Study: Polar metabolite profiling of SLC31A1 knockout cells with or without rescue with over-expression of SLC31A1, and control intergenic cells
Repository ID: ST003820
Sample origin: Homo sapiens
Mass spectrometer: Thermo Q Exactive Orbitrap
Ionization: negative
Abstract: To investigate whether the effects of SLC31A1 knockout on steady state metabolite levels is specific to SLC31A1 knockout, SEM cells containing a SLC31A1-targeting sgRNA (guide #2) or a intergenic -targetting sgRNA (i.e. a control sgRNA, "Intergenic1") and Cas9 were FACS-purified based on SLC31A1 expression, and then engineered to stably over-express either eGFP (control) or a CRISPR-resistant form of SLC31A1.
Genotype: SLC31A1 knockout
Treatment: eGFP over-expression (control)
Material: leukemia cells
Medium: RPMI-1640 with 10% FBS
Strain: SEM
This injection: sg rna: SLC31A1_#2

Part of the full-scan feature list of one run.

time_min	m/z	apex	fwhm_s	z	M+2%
4.37	257.982	3.0e9	108	1	-
4.37	350.975	2.1e8	108	1	-
4.37	122.991	7.6e7	49	-	-
4.37	273.976	6.3e7	106	-	-
4.37	275.979	6.1e7	108	-	-
4.37	303.974	4.8e7	106	-	-
4.37	198.002	4.1e6	35	-	-
4.39	110.991	4.8e7	10	1	-
4.39	812.920	1.2e7	108	-	-
4.39	214.987	4.5e6	43	-	-
4.39	124.987	4.3e6	46	-	-
4.42	177.979	4.3e6	49	-	-
4.44	352.971	1.8e7	108	-	-
4.44	813.922	4.3e6	14	-	-
4.47	230.990	3.9e7	108	-	-
4.47	231.982	3.1e7	106	-	-
4.47	139.989	2.7e7	16	-	-
4.47	257.970	2.0e7	13	-	-
4.47	199.010	1.7e7	110	-	-
4.47	232.973	1.7e7	103	-	-
4.47	154.003	4.8e6	21	-	-
4.47	228.979	4.7e6	4	-	-
4.47	139.985	3.7e6	41	-	-
4.50	215.995	7.0e6	62	-	-
4.52	229.986	3.3e8	108	-	-
4.52	200.017	2.5e7	106	-	-
4.52	257.996	1.9e7	14	-	-
4.52	140.982	1.8e7	108	-	-
4.52	230.981	1.1e7	13	-	-
4.52	257.963	9.1e6	14	-	-
4.52	244.973	8.7e6	71	-	-
4.52	304.978	8.7e6	42	1	-
4.52	216.979	7.2e6	100	-	-
4.55	227.005	1.8e7	107	-	-
4.55	198.990	1.2e7	108	-	-
4.55	184.022	3.9e6	19	-	-
4.58	277.975	8.0e6	50	-	-
4.60	259.977	2.6e8	108	1	-
4.60	231.989	2.9e7	103	-	-
4.60	274.980	8.8e6	105	-	-
4.60	175.010	4.9e6	70	-	-
4.62	259.984	3.0e8	108	-	-
4.63	153.997	6.7e8	111	-	-
4.63	169.992	1.6e8	110	-	-
4.63	197.986	1.4e8	111	-	-
4.63	308.981	6.3e7	106	-	-
4.63	138.020	3.0e7	106	1	-
4.63	257.967	2.3e7	106	-	-
4.63	242.982	1.8e7	86	-	-
4.63	233.981	7.4e6	24	-	-
4.63	305.970	5.6e6	11	-	-
4.63	352.981	4.6e6	15	-	-
4.66	172.023	1.1e7	100	-	-
4.66	394.916	4.1e6	22	-	-
4.68	257.996	1.7e7	62	-	-
4.68	123.999	9.6e6	103	-	-
4.71	124.987	3.9e6	21	-	-
4.74	261.996	8.9e6	87	-	-
4.74	309.985	8.7e6	98	-	-
4.74	813.922	4.6e6	17	-	-
4.76	171.015	6.0e6	68	-	-
4.79	199.982	7.3e6	103	-	-
4.79	257.872	4.1e6	7	-	-
4.79	201.001	3.8e6	25	-	-
4.82	308.990	1.1e7	97	-	-
4.82	151.981	7.9e6	68	-	-
4.82	306.967	6.6e6	29	-	-
4.84	306.985	7.2e8	107	-	-
4.84	260.993	5.8e7	104	-	-
4.84	139.989	2.5e7	41	-	-
4.84	201.992	5.6e6	65	-	-
4.87	155.000	4.6e7	110	-	-
4.87	261.980	3.0e7	106	-	-
4.87	153.993	1.1e7	22	-	-
4.87	205.986	1.0e7	106	-	-
4.87	177.979	4.0e6	8	-	-
4.87	139.985	3.9e6	21	-	-
4.90	307.989	9.2e7	106	-	-
4.90	164.989	3.8e6	8	-	-
4.92	196.979	2.7e7	110	-	-
4.92	87.885	2.6e7	40	-	-
4.92	301.011	8.5e6	85	-	-
4.95	398.967	9.3e6	68	-	-
4.95	232.986	5.4e6	8	-	-
4.95	154.003	4.9e6	19	-	-
4.95	395.178	4.1e6	10	-	-
4.97	154.996	6.3e6	43	-	-
4.97	394.923	6.1e6	82	-	-
5.00	110.991	4.0e7	14	-	-
5.00	257.993	1.2e7	11	-	-
5.00	151.981	7.8e6	11	-	-
5.00	201.001	4.0e6	22	-	-
5.03	214.987	3.9e6	32	-	-
5.08	306.967	4.5e6	11	-	-
5.11	257.970	1.8e7	6	-	-
5.11	394.931	1.3e7	79	-	-
5.11	151.981	7.4e6	35	-	-
5.13	394.987	1.8e7	65	-	-
5.13	275.972	6.3e6	75	-	-
5.15	262.989	7.1e6	59	-	-
5.19	395.968	7.0e8	100	-	-
5.19	122.991	5.7e7	13	-	-
5.19	155.993	3.2e7	108	-	-
5.19	394.992	2.8e7	98	1	-
5.19	153.992	1.1e7	13	-	-
5.19	106.996	8.3e6	64	-	-
5.19	98.743	7.5e6	102	-	-
5.19	395.007	6.4e6	49	-	-
5.19	174.002	3.9e6	6	-	-
5.21	260.987	2.7e7	7	-	-
5.21	154.003	5.2e6	6	-	-
5.21	177.979	4.5e6	22	-	-
5.29	110.991	3.5e7	17	-	-
5.32	790.997	6.0e6	24	-	-
5.34	794.935	2.1e7	67	-	-
5.34	395.000	1.2e7	91	-	-
5.34	257.993	1.1e7	5	-	-
5.34	154.996	5.2e6	6	-	-
5.34	395.179	4.0e6	17	-	-
5.34	394.759	4.0e6	19	-	-
5.37	791.941	3.2e8	68	-	-
5.37	397.963	5.8e7	91	-	-
5.37	87.885	3.5e7	37	-	-
5.37	276.988	3.3e7	89	-	-
5.37	87.996	1.1e7	60	-	-
5.37	306.967	5.4e6	16	-	-
5.39	321.985	4.7e6	23	-	-
5.40	394.938	3.2e7	91	-	-
5.40	795.936	7.0e6	46	-	-
5.40	395.174	4.4e6	29	-	-
5.42	394.944	3.3e7	83	-	-
5.42	398.956	7.3e6	43	-	-
5.42	154.003	4.6e6	21	-	-
5.42	307.004	3.9e6	21	-	-
5.45	153.992	7.6e6	17	-	-
5.48	790.938	9.2e8	68	-	-
5.48	153.993	8.9e6	13	-	-
5.50	394.965	4.2e9	103	-	-
5.50	792.936	2.2e8	62	1	-
5.50	87.883	2.1e7	37	-	-
5.50	791.014	7.6e6	44	-	-
5.50	87.995	5.4e6	84	-	-
5.50	394.755	4.6e6	83	-	-
5.50	88.105	4.2e6	33	-	-
5.53	396.960	3.4e8	103	-	-
5.53	277.996	8.3e6	11	-	-
5.53	257.963	7.6e6	17	-	-
5.53	175.010	4.5e6	13	-	-
5.56	122.991	5.1e7	17	-	-
5.56	171.015	5.1e6	21	-	-
5.58	139.989	2.1e7	14	-	-
5.58	201.992	5.0e6	10	-	-
5.58	394.915	4.1e6	19	-	-
5.58	201.001	3.9e6	11	-	-
5.61	273.006	4.7e6	22	-	-
5.61	257.959	3.8e6	6	-	-
5.64	228.012	6.2e7	24	1	5
5.64	199.022	4.8e6	29	-	-
5.64	154.996	3.9e6	14	-	-
5.66	272.002	3.0e7	26	-	-
5.66	198.014	1.3e7	25	1	-
5.69	269.039	4.8e7	32	-	-
5.69	89.024	2.2e7	5	-	-
5.72	94.981	1.7e7	10	-	-
5.72	416.947	4.4e6	12	-	-
5.77	270.042	6.9e6	32	-	-
5.79	89.024	8.1e7	8	1	-
5.79	94.981	1.5e7	5	-	-
5.81	319.003	4.1e6	32	1	-
5.82	316.040	6.9e6	40	-	-
5.87	89.024	8.5e7	6	-	-
5.87	758.966	4.7e7	49	1	17
5.87	94.981	1.6e7	8	-	-
5.87	277.009	6.8e6	38	-	-
5.90	245.015	1.7e7	41	-	-
5.90	246.023	5.5e6	32	1	-
5.93	275.013	1.5e8	41	1	1
5.93	362.993	1.5e8	40	1	-
5.95	217.020	5.7e6	40	-	-
5.98	137.104	7.4e6	35	-	-
6.01	130.087	2.9e7	35	1	-
6.11	726.994	3.6e7	30	1	13
6.16	89.024	7.5e7	16	-	-
6.18	259.984	1.9e7	5	-	-
6.18	350.975	1.7e7	3	1	-
6.19	128.035	8.0e6	16	-	-
6.22	257.982	1.7e8	5	1	8
6.22	187.042	5.6e7	16	1	1
6.22	229.986	1.7e7	3	1	8
6.22	186.045	1.3e7	17	-	-
6.35	89.024	8.1e7	13	-	-
6.48	89.024	5.6e7	10	-	-
6.51	128.035	1.6e7	14	-	-
6.64	257.982	3.8e7	3	1	9
6.64	229.986	3.9e6	3	1	7
6.82	257.982	4.8e7	3	1	17
6.82	307.989	8.4e6	3	1	9
6.82	350.975	7.5e6	3	1	9
6.82	625.950	5.6e6	6	1	15
6.82	426.937	5.0e6	45	1	13
6.82	416.947	4.1e6	3	1	9
6.99	128.035	1.9e8	10	1	1
6.99	120.999	4.6e6	8	1	-
6.99	730.990	4.2e6	6	1	21
7.01	364.991	5.7e8	8	1	8
7.01	321.001	2.0e7	7	1	9
7.01	165.997	1.2e7	8	1	6
7.01	593.960	9.6e6	8	1	13
7.01	147.030	6.5e6	6	-	-
7.01	141.031	6.4e6	8	-	-
7.01	123.999	6.0e6	11	1	-
7.01	191.020	4.6e6	6	1	-
7.01	193.035	3.8e6	10	-	-
7.03	274.000	2.3e7	6	1	9
7.03	230.010	6.9e6	7	1	11
7.04	153.997	7.3e7	13	-	-
7.06	394.965	5.7e8	4	1	8
7.06	257.982	1.3e8	3	1	11
7.06	306.985	6.5e7	3	1	9
7.06	350.975	1.2e7	3	1	10
7.06	362.993	5.5e6	4	1	-
7.06	260.993	4.8e6	3	1	8
7.06	275.013	4.8e6	4	-	-
7.07	138.986	1.6e7	6	1	-
7.07	152.989	1.5e7	6	1	4
7.07	229.986	1.4e7	3	1	8
7.07	161.009	8.6e6	5	-	-
7.07	138.020	5.2e6	29	-	-
7.09	113.036	4.3e6	5	-	-
7.12	75.009	6.5e7	5	1	1
7.12	159.011	4.2e7	8	1	-
7.12	116.072	1.1e7	8	-	-
7.12	158.014	1.0e7	8	1	18
7.12	157.025	5.6e6	11	-	-
7.14	245.011	1.5e7	8	-	-
7.15	94.981	1.6e7	8	-	-
7.15	122.086	6.1e6	8	-	-
7.17	323.026	6.6e6	8	-	-
7.17	244.015	3.9e6	8	-	-
7.17	331.012	4.0e7	8	1	-
7.17	99.009	3.7e7	11	1	1
7.17	330.015	1.1e7	8	-	-
7.23	257.982	4.4e7	3	1	14
7.23	126.905	5.4e6	10	-	-
7.23	138.020	4.4e6	8	-	-
7.33	171.041	1.5e7	17	1	-
7.33	152.996	6.6e6	13	-	-
7.36	333.019	1.8e7	15	1	-
7.36	289.029	9.6e6	15	-	-
7.36	242.028	4.9e6	14	1	5
7.38	625.950	4.1e6	24	1	14
7.39	394.965	9.9e8	3	1	8
7.39	257.982	3.0e8	3	1	10
7.39	153.997	1.3e8	5	1	4
7.39	306.985	1.2e8	3	1	8
7.39	790.938	5.1e7	11	1	25
7.39	138.986	4.1e7	6	-	-
7.39	229.986	3.2e7	3	1	9
7.39	152.989	2.9e7	6	1	2
7.39	350.975	2.4e7	3	1	7
7.39	331.012	2.4e7	3	1	-
7.39	169.992	2.3e7	6	-	-
7.39	275.013	8.9e6	3	1	2
7.39	362.993	8.6e6	3	1	-
7.39	260.993	6.9e6	3	1	7
7.39	122.991	6.4e6	6	-	-
7.39	138.020	6.3e6	25	1	-
7.39	330.015	6.0e6	3	-	-
7.39	275.979	5.5e6	3	-	-
7.39	273.976	5.0e6	3	-	-
7.39	303.974	4.6e6	3	1	-
7.39	276.987	4.6e6	3	-	-
7.39	228.013	4.5e6	5	-	-
7.39	416.947	4.4e6	3	1	-
7.39	110.991	4.1e6	6	-	-
7.41	114.056	4.3e7	17	1	-
7.44	458.903	3.8e6	64	-	-
7.46	394.965	7.7e8	3	1	8
7.46	257.981	1.4e8	3	1	13
7.46	153.997	9.2e7	6	-	-
7.46	306.985	8.8e7	3	1	9
7.46	364.991	1.7e7	3	1	8
7.46	331.011	1.7e7	3	-	-
7.46	229.986	1.2e7	3	1	10
7.46	350.975	1.1e7	3	1	11
7.46	260.993	6.1e6	3	1	-
7.46	275.013	6.1e6	3	1	-
7.46	362.993	5.7e6	3	1	-
7.46	330.015	4.0e6	5	-	-
7.49	94.981	2.2e7	22	-	-
7.54	180.067	7.3e6	8	-	-
7.60	105.019	7.2e7	5	-	-
7.62	180.067	9.7e6	8	1	-
7.62	190.094	6.4e6	14	-	-
7.65	221.036	3.8e6	14	1	-
7.70	219.032	2.6e8	14	1	-
7.70	218.035	6.4e7	14	-	-
7.73	105.019	2.4e8	11	1	1
7.73	253.002	4.7e6	13	1	-
7.88	257.982	1.9e7	3	1	20
7.94	394.965	5.6e8	3	1	8
7.94	257.982	8.8e7	3	1	13
7.94	306.985	5.7e7	3	1	8
7.94	790.938	3.2e7	6	1	23
7.94	138.986	1.3e7	6	-	-
7.94	152.989	1.1e7	6	1	-
7.94	229.986	8.7e6	3	-	-
7.94	350.975	7.9e6	3	1	9
7.94	128.035	7.1e6	13	-	-
7.94	625.950	5.6e6	21	1	-
7.94	114.056	5.5e6	14	-	-
7.94	362.993	3.9e6	4	1	-
8.00	130.015	4.7e6	19	-	-
8.00	190.036	4.2e6	27	1	-
8.08	153.997	5.3e7	11	-	-
8.08	257.982	3.0e7	3	1	15
8.16	163.025	1.6e7	6	-	-
8.16	103.004	8.8e6	6	-	-
8.21	257.981	4.4e7	3	1	15
8.21	138.986	4.9e6	6	-	-
8.21	229.986	4.6e6	3	-	-
8.21	350.975	3.9e6	3	1	-
8.21	106.996	3.8e6	43	-	-
8.24	165.040	4.3e6	5	-	-
8.26	133.014	2.3e7	16	-	-
8.31	373.070	7.1e6	8	1	3
8.32	201.052	3.2e7	11	1	1
8.32	334.047	1.9e7	12	-	-
8.32	305.032	7.9e6	13	-	-
8.32	128.035	4.9e6	8	1	-
8.32	345.075	4.6e6	8	1	3
8.34	94.981	2.5e7	13	-	-
8.37	337.058	3.8e7	12	1	3
8.37	336.062	9.5e6	12	-	-
8.40	245.043	1.7e7	11	1	2
8.42	165.040	1.4e8	13	1	1
8.42	309.063	9.4e7	13	1	2
8.42	308.067	2.3e7	13	-	-
8.42	339.074	1.1e7	9	1	3
8.48	135.030	5.0e8	14	1	1
8.48	281.057	7.2e6	13	-	-
8.48	75.009	4.1e6	14	-	-
8.50	96.970	7.8e6	6	-	-
8.50	316.991	4.5e6	19	1	-
8.55	279.053	3.5e8	13	1	-
8.55	278.057	9.0e7	13	-	-
8.57	307.048	2.5e8	14	1	2
8.57	306.052	6.2e7	14	-	-
8.57	263.058	5.3e6	7	1	-
8.60	277.037	4.3e7	6	1	-
8.60	276.041	1.2e7	5	-	-
8.61	394.965	6.9e8	3	1	8
8.61	335.043	1.6e8	5	1	2
8.61	153.997	6.9e7	24	-	-
8.61	306.986	6.3e7	3	1	6
8.61	334.047	3.9e7	5	-	-
8.61	790.938	2.3e7	6	1	21
8.61	305.032	1.8e7	6	1	8
8.61	249.042	1.5e7	4	1	-
8.61	169.992	6.3e6	19	-	-
8.61	426.937	4.8e6	22	1	-
8.61	257.981	4.2e6	5	1	-
8.63	163.025	1.4e8	25	1	-
8.63	103.004	6.1e7	25	1	1
8.63	334.059	8.1e6	6	1	-
8.63	141.031	7.3e6	11	-	-
8.63	362.054	7.3e6	7	1	-
8.63	320.998	7.0e6	18	-	-
8.63	316.981	3.9e6	10	1	13
8.66	133.014	6.8e7	13	1	-
8.66	239.004	1.5e7	8	-	-
8.68	266.999	1.1e7	9	1	4
8.68	236.988	7.9e6	13	-	-
8.68	344.976	4.3e6	10	1	-
8.68	269.014	4.2e6	10	-	-
8.69	190.036	1.3e8	11	1	1
8.69	145.014	4.6e7	13	1	-
8.69	88.040	1.6e7	11	-	-
8.69	88.004	1.4e7	10	-	-
8.69	160.025	1.1e7	13	-	-
8.69	229.976	6.7e6	17	-	-
8.69	181.992	4.9e6	17	-	-
8.69	290.088	4.6e6	9	1	-
8.69	294.010	4.0e6	9	1	2
8.69	115.004	3.8e6	21	-	-
8.71	92.928	7.7e6	11	-	-
8.71	362.994	7.6e6	4	-	-
8.71	364.991	6.1e6	17	1	13
8.71	363.038	6.1e6	16	-	-
8.71	94.925	5.2e6	11	-	-
8.71	275.013	4.6e6	11	-	-
8.74	85.030	4.9e6	8	-	-
8.77	208.935	2.1e7	11	-	-
8.77	210.932	7.6e6	13	-	-
8.77	98.967	7.1e6	19	-	-
8.77	198.954	6.4e6	11	-	-
8.77	286.912	5.5e6	10	-	-
8.77	232.925	4.5e6	9	-	-
8.79	371.019	2.6e7	9	1	4
8.79	129.019	8.5e7	11	1	1
